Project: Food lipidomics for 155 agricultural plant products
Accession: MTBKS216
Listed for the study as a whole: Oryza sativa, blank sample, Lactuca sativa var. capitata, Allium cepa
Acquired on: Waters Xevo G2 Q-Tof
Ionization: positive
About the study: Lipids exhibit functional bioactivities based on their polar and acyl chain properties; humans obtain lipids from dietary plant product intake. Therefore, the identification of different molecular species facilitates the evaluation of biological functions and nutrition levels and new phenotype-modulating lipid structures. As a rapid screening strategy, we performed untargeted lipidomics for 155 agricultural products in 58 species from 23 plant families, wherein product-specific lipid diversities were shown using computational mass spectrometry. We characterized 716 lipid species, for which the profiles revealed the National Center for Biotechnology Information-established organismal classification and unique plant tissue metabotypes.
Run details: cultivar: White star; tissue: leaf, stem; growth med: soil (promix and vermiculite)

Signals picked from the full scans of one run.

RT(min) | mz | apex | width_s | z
1.51 | 533.349 | 4.5e2 | 3 | -
1.51 | 299.283 | 3.3e2 | 3 | -
1.52 | 190.957 | 6.2e2 | 5 | -
1.53 | 300.295 | 3.9e2 | 3 | -
1.53 | 314.268 | 3.7e2 | 5 | -
1.54 | 601.422 | 5.7e2 | 8 | -
1.54 | 149.021 | 4.2e2 | 3 | -
1.54 | 197.006 | 5.6e2 | 2 | -
1.54 | 170.132 | 4.4e2 | 7 | -
1.54 | 147.931 | 1.1e3 | 15 | -
1.54 | 354.268 | 3.2e2 | 3 | -
1.54 | 163.038 | 2.9e2 | 4 | -
1.55 | 583.408 | 1.2e3 | 4 | -
1.55 | 584.432 | 5.6e2 | 2 | -
1.55 | 618.420 | 8.4e2 | 2 | -
1.55 | 409.266 | 7.0e2 | 3 | -
1.55 | 188.948 | 3.0e2 | 1 | -
1.57 | 313.280 | 3.5e2 | 2 | -
1.59 | 144.982 | 7.9e2 | 8 | -
1.59 | 601.396 | 4.7e2 | 3 | -
1.59 | 266.998 | 3.9e2 | 4 | -
1.60 | 583.414 | 1.7e3 | 7 | -
1.60 | 337.273 | 1.4e3 | 5 | -
1.60 | 241.196 | 6.1e2 | 4 | -
1.60 | 118.086 | 4.5e2 | 17 | -
1.61 | 344.279 | 1.0e3 | 5 | -
1.62 | 328.282 | 6.6e2 | 3 | -
1.62 | 602.428 | 4.1e2 | 10 | -
1.62 | 456.369 | 3.1e2 | 4 | -
1.63 | 342.298 | 1.3e3 | 6 | -
1.63 | 199.170 | 5.9e2 | 3 | -
1.63 | 149.024 | 4.6e2 | 9 | -
1.63 | 479.306 | 7.2e2 | 5 | -
1.63 | 329.153 | 6.3e2 | 3 | -
1.63 | 190.958 | 6.3e2 | 9 | -
1.63 | 338.282 | 3.4e2 | 3 | -
1.63 | 328.292 | 8.0e2 | 3 | -
1.63 | 188.957 | 6.0e2 | 3 | -
1.63 | 284.327 | 4.1e2 | 4 | -
1.64 | 197.002 | 3.0e2 | 3 | -
1.65 | 403.231 | 1.4e3 | 5 | -
1.65 | 601.428 | 9.2e2 | 6 | -
1.65 | 343.304 | 4.1e2 | 4 | -
1.65 | 344.321 | 1.1e3 | 3 | -
1.65 | 170.129 | 6.5e2 | 7 | -
1.67 | 272.259 | 6.7e2 | 2 | -
1.67 | 269.185 | 4.1e2 | 2 | -
1.68 | 304.297 | 3.2e2 | 1 | -
1.68 | 345.324 | 2.8e2 | 3 | -
1.69 | 228.228 | 5.6e2 | 4 | -
1.69 | 410.278 | 4.4e2 | 2 | -
1.70 | 199.166 | 4.4e2 | 3 | -
1.70 | 617.401 | 3.2e2 | 3 | -
1.70 | 482.366 | 3.1e2 | 3 | -
1.71 | 149.020 | 3.6e2 | 4 | -
1.71 | 303.314 | 2.9e2 | 3 | -
1.71 | 584.424 | 5.8e2 | 2 | -
1.71 | 602.434 | 4.9e2 | 3 | -
1.71 | 327.382 | 4.7e2 | 2 | -
1.71 | 600.416 | 3.3e2 | 1 | -
1.71 | 107.071 | 3.0e2 | 2 | -
1.71 | 615.391 | 2.9e2 | 2 | -
1.72 | 618.425 | 1.5e3 | 3 | -
1.72 | 584.412 | 5.0e2 | 3 | -
1.72 | 146.981 | 2.8e2 | 4 | -
1.72 | 601.420 | 1.1e3 | 11 | -
1.72 | 438.342 | 6.6e2 | 2 | -
1.72 | 479.305 | 3.0e2 | 2 | -
1.73 | 585.417 | 4.2e2 | 2 | -
1.73 | 522.356 | 2.8e2 | 2 | -
1.73 | 615.418 | 2.8e2 | 4 | -
1.73 | 326.375 | 1.4e3 | 3 | -
1.73 | 129.102 | 2.9e2 | 3 | -
1.74 | 190.955 | 9.4e2 | 1 | -
1.74 | 619.427 | 6.5e2 | 3 | -
1.74 | 144.983 | 5.9e2 | 2 | -
1.74 | 377.286 | 2.9e2 | 2 | -
1.74 | 332.315 | 5.5e2 | 3 | 1
1.75 | 1017.561 | 7.9e2 | 2 | -
1.75 | 1016.815 | 6.1e2 | 2 | -
1.75 | 602.420 | 4.8e2 | 5 | -
1.75 | 617.413 | 3.5e2 | 5 | -
1.75 | 322.267 | 3.5e2 | 3 | -
1.75 | 583.416 | 9.1e2 | 2 | -
1.75 | 368.268 | 4.9e2 | 2 | -
1.75 | 616.413 | 3.1e2 | 4 | -
1.75 | 599.410 | 2.9e2 | 3 | -
1.76 | 1355.739 | 2.8e2 | 2 | -
1.77 | 274.158 | 1.5e3 | 5 | 1
1.77 | 398.230 | 1.1e3 | 4 | -
1.77 | 188.956 | 5.8e2 | 3 | -
1.77 | 1017.811 | 3.8e2 | 4 | -
1.77 | 556.432 | 3.6e2 | 2 | -
1.77 | 181.120 | 2.9e2 | 3 | -
1.77 | 367.264 | 8.1e2 | 5 | -
1.77 | 547.363 | 6.8e2 | 3 | -
1.77 | 1017.059 | 5.6e2 | 6 | -
1.77 | 603.398 | 5.3e2 | 3 | -
1.77 | 144.980 | 4.5e2 | 3 | -
1.77 | 519.332 | 3.6e2 | 1 | -
1.77 | 512.417 | 3.5e2 | 3 | -
1.78 | 518.337 | 8.1e2 | 5 | -
1.78 | 658.400 | 4.1e2 | 2 | -
1.78 | 584.433 | 2.9e2 | 4 | -
1.79 | 333.257 | 7.0e2 | 2 | -
1.79 | 532.356 | 5.4e2 | 4 | -
1.79 | 489.304 | 4.5e2 | 4 | -
1.80 | 560.343 | 3.0e2 | 2 | -
1.81 | 228.231 | 1.6e3 | 5 | -
1.81 | 545.346 | 1.0e3 | 2 | -
1.81 | 518.351 | 5.3e2 | 2 | 1
1.81 | 1017.574 | 4.4e2 | 4 | -
1.81 | 672.417 | 4.0e2 | 4 | 1
1.82 | 600.421 | 3.3e2 | 3 | -
1.82 | 599.391 | 3.3e2 | 1 | -
1.82 | 602.429 | 6.1e2 | 12 | -
1.82 | 583.424 | 4.8e2 | 3 | -
1.82 | 1017.309 | 4.6e2 | 3 | -
1.82 | 316.275 | 4.6e2 | 5 | -
1.82 | 584.423 | 3.6e2 | 9 | -
1.82 | 512.404 | 3.1e2 | 4 | -
1.82 | 188.960 | 8.1e2 | 5 | -
1.82 | 170.128 | 6.1e2 | 7 | -
1.82 | 171.147 | 4.0e2 | 7 | -
1.83 | 468.387 | 4.6e2 | 2 | -
1.83 | 382.246 | 3.9e2 | 2 | -
1.83 | 888.514 | 3.4e2 | 2 | -
1.84 | 271.204 | 2.8e2 | 3 | -
1.84 | 600.411 | 4.9e2 | 2 | -
1.85 | 497.336 | 7.1e2 | 1 | -
1.85 | 614.237 | 4.2e2 | 2 | -
1.85 | 279.160 | 3.9e2 | 3 | -
1.85 | 583.414 | 9.0e2 | 2 | -
1.85 | 144.983 | 6.8e2 | 2 | -
1.86 | 241.207 | 2.9e2 | 2 | -
1.86 | 615.245 | 8.0e2 | 3 | -
1.86 | 1351.417 | 7.9e2 | 2 | -
1.86 | 1014.304 | 5.5e2 | 3 | -
1.86 | 316.280 | 4.0e2 | 1 | -
1.86 | 616.403 | 3.6e2 | 5 | -
1.87 | 619.426 | 5.8e2 | 2 | -
1.87 | 1351.074 | 1.1e3 | 2 | -
1.87 | 167.034 | 3.0e2 | 2 | -
1.87 | 363.307 | 2.9e2 | 2 | -
1.88 | 1349.746 | 1.3e3 | 2 | 3
1.88 | 520.332 | 7.6e2 | 2 | -
1.88 | 318.306 | 5.1e2 | 2 | -
1.88 | 1016.794 | 4.8e2 | 2 | -
1.88 | 149.931 | 1.0e3 | 3 | -
1.88 | 171.150 | 3.3e2 | 2 | -
1.89 | 356.317 | 8.1e2 | 4 | -
1.89 | 144.979 | 5.2e2 | 1 | -
1.89 | 615.397 | 4.5e2 | 3 | -
1.89 | 618.412 | 1.0e3 | 2 | -
1.89 | 688.501 | 2.9e2 | 3 | -
1.90 | 353.263 | 1.3e3 | 2 | -
1.90 | 380.334 | 3.1e2 | 3 | -
1.91 | 583.406 | 4.3e2 | 2 | -
1.91 | 261.217 | 6.0e2 | 3 | -
1.92 | 1351.391 | 4.3e2 | 2 | -
1.92 | 190.957 | 7.4e2 | 6 | -
1.92 | 354.274 | 3.3e2 | 5 | -
1.92 | 331.300 | 3.0e2 | 2 | -
1.93 | 520.340 | 4.5e2 | 4 | -
1.93 | 601.425 | 1.1e3 | 5 | -
1.93 | 147.931 | 1.0e3 | 8 | -
1.93 | 585.425 | 5.0e2 | 1 | -
1.93 | 149.018 | 4.1e2 | 2 | -
1.94 | 118.084 | 7.1e2 | 3 | -
1.94 | 318.299 | 6.5e2 | 3 | -
1.94 | 691.407 | 3.6e2 | 2 | -
1.94 | 316.282 | 3.2e2 | 3 | -
1.94 | 349.253 | 4.0e2 | 2 | -
1.94 | 1016.803 | 3.4e2 | 3 | -
1.95 | 170.130 | 4.6e2 | 6 | -
1.95 | 392.285 | 3.9e2 | 2 | -
1.95 | 144.985 | 3.2e2 | 2 | -
1.95 | 188.959 | 9.0e2 | 12 | -
1.95 | 319.287 | 7.1e2 | 2 | -
1.96 | 190.956 | 8.5e2 | 3 | -
1.96 | 1350.736 | 4.0e2 | 2 | -
1.96 | 170.125 | 6.7e2 | 2 | -
1.96 | 347.339 | 3.5e2 | 4 | -
1.96 | 854.518 | 2.9e2 | 4 | -
1.96 | 602.421 | 6.2e2 | 3 | -
1.96 | 583.419 | 6.0e2 | 3 | -
1.97 | 274.159 | 1.5e3 | 5 | -
1.97 | 674.447 | 8.7e2 | 2 | -
1.97 | 300.289 | 5.2e2 | 1 | -
1.97 | 615.409 | 4.3e2 | 2 | -
1.97 | 347.331 | 4.0e2 | 2 | -
1.97 | 376.276 | 7.9e2 | 4 | -
1.98 | 634.414 | 8.2e2 | 3 | -
1.98 | 635.401 | 5.8e2 | 3 | -
1.98 | 654.427 | 3.9e2 | 2 | -
1.99 | 676.455 | 3.5e2 | 3 | -
1.99 | 688.489 | 3.0e2 | 3 | -
1.99 | 599.401 | 5.0e2 | 3 | -
1.99 | 597.227 | 4.9e2 | 3 | -
1.99 | 261.226 | 3.0e2 | 2 | -
